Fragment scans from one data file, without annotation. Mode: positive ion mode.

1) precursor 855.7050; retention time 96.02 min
74.0982:1
86.0961:5
139.0744:2
147.0766:2
184.0716:99
185.0753:15
574.8651:1
675.6429:1
832.3960:2
855.6985:100

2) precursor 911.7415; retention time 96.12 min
46.0659:2
283.0175:12
284.0205:3
595.4700:2
596.4723:4
598.4911:4
651.5234:7
876.7133:32
877.7165:4
911.7283:100

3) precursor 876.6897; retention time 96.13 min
146.9801:3
184.0725:7
285.2437:3
386.2716:2
523.4504:2
549.4877:5
808.5828:5
817.6058:15
818.6113:3
876.6918:100

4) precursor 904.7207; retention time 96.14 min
184.0720:85
185.0755:2
341.3042:4
575.5004:4
603.5326:2
605.5452:3
627.5318:46
628.5383:10
869.7183:3
904.7123:100

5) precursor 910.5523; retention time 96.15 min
261.2183:2
283.0175:18
284.0217:3
595.4707:7
597.4844:7
628.5393:4
650.5184:9
875.7100:33
876.7114:4
910.5482:100

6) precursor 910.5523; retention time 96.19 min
261.2229:3
283.0184:20
284.0215:4
595.4695:8
597.4871:8
649.5124:3
650.5183:12
875.7110:41
876.7151:5
910.5493:100

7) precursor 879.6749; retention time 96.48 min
55.0543:1
86.0977:2
124.1158:1
184.0722:30
185.0741:1
333.2060:1
580.5343:2
603.5311:3
606.5497:2
879.6718:100

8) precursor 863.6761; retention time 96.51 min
123.0778:2
163.1478:3
236.8725:2
341.3028:3
603.5330:59
604.5366:9
635.4612:2
810.6875:2
828.6977:6
863.6716:100

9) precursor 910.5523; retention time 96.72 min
259.2036:3
283.0181:20
284.0230:3
335.2182:5
595.4697:9
599.5026:5
650.5180:9
875.7112:32
876.7098:4
910.5482:100

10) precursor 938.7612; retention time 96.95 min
46.0656:100
69.0701:5
187.1475:4
336.2235:4
599.4880:3
624.5045:4
649.5033:3
656.4913:6
875.7057:3
880.6190:4

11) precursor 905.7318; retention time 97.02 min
184.0721:100
531.3972:22
532.4102:14
575.5004:17
576.5071:32
614.4875:19
627.5297:24
628.5349:70
852.7123:10
870.7209:32

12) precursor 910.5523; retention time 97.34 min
283.0179:20
284.0204:3
311.2376:2
547.4693:4
573.4859:7
597.4826:3
599.5023:3
650.5193:9
875.7089:16
910.5476:100

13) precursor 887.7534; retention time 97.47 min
259.2035:16
260.2098:8
269.2233:5
341.3034:28
576.5062:6
596.4709:15
627.5316:100
628.5351:23
852.7127:56
853.7145:6

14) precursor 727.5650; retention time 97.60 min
46.0657:4
121.0995:1
359.2177:13
727.5624:100

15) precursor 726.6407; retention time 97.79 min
46.0658:100
359.2151:12
369.3442:3
563.4079:1
726.6355:7

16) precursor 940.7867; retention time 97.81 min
46.0657:100
74.0956:2
100.1117:2
206.0992:2
317.2481:2
341.3018:2
599.5079:2
656.2040:3
877.7204:6
878.7250:2

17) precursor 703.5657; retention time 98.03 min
184.0727:2
335.2171:10
703.5618:100

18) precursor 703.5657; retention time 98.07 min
184.0721:2
335.2180:11
336.2224:1
703.5626:100

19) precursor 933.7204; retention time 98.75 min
286.9861:1
333.2005:1
494.3883:1
533.4214:1
603.5300:1
604.5383:2
615.5000:2
616.4993:3
898.7578:2
933.7138:100

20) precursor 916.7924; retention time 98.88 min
46.0659:100
47.0681:2
243.2054:1
261.2202:2
575.5011:2
598.4931:1
601.5109:1
853.7258:4
881.7450:5
916.7900:14

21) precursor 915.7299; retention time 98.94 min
46.0658:100
74.0972:3
261.2189:5
597.4860:8
598.4773:6
599.4991:5
600.5071:11
601.5075:3
604.5315:3
880.7418:34

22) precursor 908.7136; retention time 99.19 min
184.0745:3
219.1728:3
283.0167:11
599.5004:10
609.4513:2
611.4610:8
627.5368:2
649.5163:3
891.7018:3
908.7031:100

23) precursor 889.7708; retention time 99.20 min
261.2193:12
574.4879:12
575.5033:9
576.5070:15
597.4884:11
598.4880:20
629.5488:12
836.7218:6
854.7297:100
855.7333:9

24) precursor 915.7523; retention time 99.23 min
46.0658:100
151.1444:4
261.2223:8
598.4885:9
599.4969:7
600.5046:15
602.5307:4
862.7377:4
880.7446:83
881.7463:6

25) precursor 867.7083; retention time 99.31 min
179.1428:19
277.2150:34
337.2698:6
351.2435:5
573.4871:44
574.4912:4
587.4648:36
588.4698:5
613.4799:30
867.7012:100

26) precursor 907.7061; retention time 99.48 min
74.0978:1
184.0734:2
286.9854:1
333.2025:2
599.5022:1
616.4925:1
627.4613:1
630.5526:3
651.4602:2
907.6980:100

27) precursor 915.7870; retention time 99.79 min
261.2203:6
597.4841:7
598.4899:16
599.5008:6
600.5066:9
601.5192:7
602.5201:11
862.7328:4
880.7451:100
881.7485:10

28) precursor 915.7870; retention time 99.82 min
261.2189:9
597.4848:10
598.4881:19
599.4976:8
600.5040:11
601.5148:7
602.5212:13
862.7335:5
880.7443:100
881.7474:12

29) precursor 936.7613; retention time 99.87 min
291.2078:8
309.2191:29
313.2740:7
575.4254:6
575.5010:100
576.5035:14
621.4789:8
645.4844:13
901.7264:46
902.7330:13

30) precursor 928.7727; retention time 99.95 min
275.1979:29
293.2100:26
597.4824:21
601.5158:99
611.4635:37
629.4761:100
631.4908:74
879.7379:32
893.7241:74
911.7336:28

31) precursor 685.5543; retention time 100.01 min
73.0454:1
123.1144:1
299.1973:1
317.2083:16
318.2110:1
685.5515:100

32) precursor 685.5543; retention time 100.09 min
57.0714:2
63.0219:3
133.0995:2
277.9002:2
299.1960:2
317.2053:15
342.0202:1
384.3682:2
651.5926:1
685.5526:100

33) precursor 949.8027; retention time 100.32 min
95.0848:5
147.1156:8
149.1319:8
161.1296:6
303.2326:9
369.3492:100
370.3506:8
563.4432:5
581.4544:32
949.7990:88

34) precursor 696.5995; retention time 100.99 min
81.0697:3
125.0962:3
135.1171:3
147.1170:3
161.1317:4
243.2098:2
275.1991:2
293.2099:10
369.3498:100
370.3527:11

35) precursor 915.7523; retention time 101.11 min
74.0972:6
259.2040:12
260.2071:8
597.4815:9
598.4874:24
599.5033:7
603.5359:8
604.5367:22
880.7447:100
881.7540:13

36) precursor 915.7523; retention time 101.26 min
46.0662:12
259.2058:19
260.2090:10
597.4858:10
598.4901:16
599.5007:16
603.5349:19
604.5380:20
880.7438:100
881.7508:17

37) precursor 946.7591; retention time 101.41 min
46.0650:2
67.0538:1
74.0965:40
155.1416:1
300.9009:1
345.2333:1
593.5679:1
615.4859:1
626.5151:1
946.7508:100

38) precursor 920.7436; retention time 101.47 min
46.0656:12
73.0651:1
133.0990:1
158.1019:1
181.0488:1
226.9507:2
577.5157:1
603.5262:1
638.4796:1
920.7384:100

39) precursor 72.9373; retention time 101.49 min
41.0376:1
42.0341:43
44.0502:100
44.2318:1
44.5702:6
55.9345:45
56.0495:10
56.2530:2
57.0567:12
72.9379:22

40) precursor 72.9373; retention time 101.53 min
42.0346:30
44.0499:79
45.0315:9
55.9353:41
56.0490:7
57.0580:13
70.0654:24
70.0860:2
71.0711:3
72.9369:100

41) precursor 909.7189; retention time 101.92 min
283.0173:2
333.2029:2
341.3028:1
589.4756:1
613.4838:1
627.4490:1
649.5119:2
653.4717:1
909.7130:100

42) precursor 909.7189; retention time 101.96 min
74.0978:1
238.0772:1
277.2093:1
283.0189:6
286.9905:3
333.2017:2
589.4826:1
627.5275:1
649.5156:2
909.7136:100

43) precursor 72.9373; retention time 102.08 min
41.0392:4
42.0326:1
43.0176:5
44.0501:35
44.3266:1
55.9345:100
56.0488:8
72.9366:41

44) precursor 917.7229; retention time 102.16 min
46.0653:5
261.2207:12
262.2227:8
599.5032:9
600.5059:23
601.5051:4
604.5361:12
864.7488:6
882.7610:52
917.7200:100

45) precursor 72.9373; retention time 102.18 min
42.0353:23
44.0501:56
44.1359:1
44.3151:2
45.0338:11
45.4588:1
55.9343:55
56.1262:2
56.7374:1
72.9375:100

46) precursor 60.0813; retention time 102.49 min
43.0194:5
44.0502:100
44.1530:1
45.0577:20
60.0805:9

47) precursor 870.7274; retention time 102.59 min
100.1115:100
277.2151:19
278.2200:10
575.5061:7
576.5048:17
589.4844:7
590.4815:19
613.4777:16
614.4818:25
870.7178:14

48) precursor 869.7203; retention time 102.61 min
100.1116:47
277.2133:76
489.3503:6
575.5031:61
576.5023:16
587.4667:8
589.4799:55
613.4794:100
614.4811:21
869.7099:99

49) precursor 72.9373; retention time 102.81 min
41.0402:22
42.0347:71
43.0388:4
43.0556:6
44.0499:74
44.9971:20
55.9346:75
56.0146:3
57.0560:7
72.9371:100

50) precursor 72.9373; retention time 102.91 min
42.0355:23
43.0174:5
43.0556:13
44.0131:14
44.0499:63
45.0337:20
55.0535:18
55.9349:90
57.0583:30
72.9365:100

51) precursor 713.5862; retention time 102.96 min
71.0859:1
327.2263:1
345.2382:11
346.2386:1
713.5817:100

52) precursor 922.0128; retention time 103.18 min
46.0657:3
100.1135:1
319.2234:1
637.4794:1
922.0093:100

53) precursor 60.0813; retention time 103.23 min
42.0345:2
43.0303:4
44.0501:100
45.0580:40

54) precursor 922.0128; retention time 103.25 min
46.0656:4
100.1134:2
319.2175:2
638.4796:1
639.4921:2
665.5091:1
854.5367:1
868.3793:1
922.0076:100

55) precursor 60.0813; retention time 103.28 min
43.0176:5
44.0502:100
45.0581:29
60.0807:12

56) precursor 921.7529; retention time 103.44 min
46.0658:1
47.0686:1
100.1112:2
339.2890:1
639.4919:1
641.5173:1
665.5168:1
921.7484:100

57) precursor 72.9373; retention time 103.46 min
42.0328:5
43.0361:12
44.0502:100
46.0666:11
55.0530:8
55.9346:49
56.0508:4
56.1525:5
70.0640:9
72.9372:38

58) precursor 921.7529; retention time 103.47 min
46.0651:1
91.0533:1
100.1111:1
226.9496:1
345.2344:1
599.4896:1
637.4713:1
921.7494:100

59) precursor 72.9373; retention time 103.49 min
42.0344:21
43.0171:7
44.0123:5
44.0302:12
44.0502:52
55.0552:10
55.9346:67
58.0624:13
70.0655:9
72.9372:100

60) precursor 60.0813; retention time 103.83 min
43.0180:5
44.0501:100
45.0577:26
60.0809:12

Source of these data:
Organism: Homo sapiens
Acquired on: 6545 Q-TOF LC/MS
Study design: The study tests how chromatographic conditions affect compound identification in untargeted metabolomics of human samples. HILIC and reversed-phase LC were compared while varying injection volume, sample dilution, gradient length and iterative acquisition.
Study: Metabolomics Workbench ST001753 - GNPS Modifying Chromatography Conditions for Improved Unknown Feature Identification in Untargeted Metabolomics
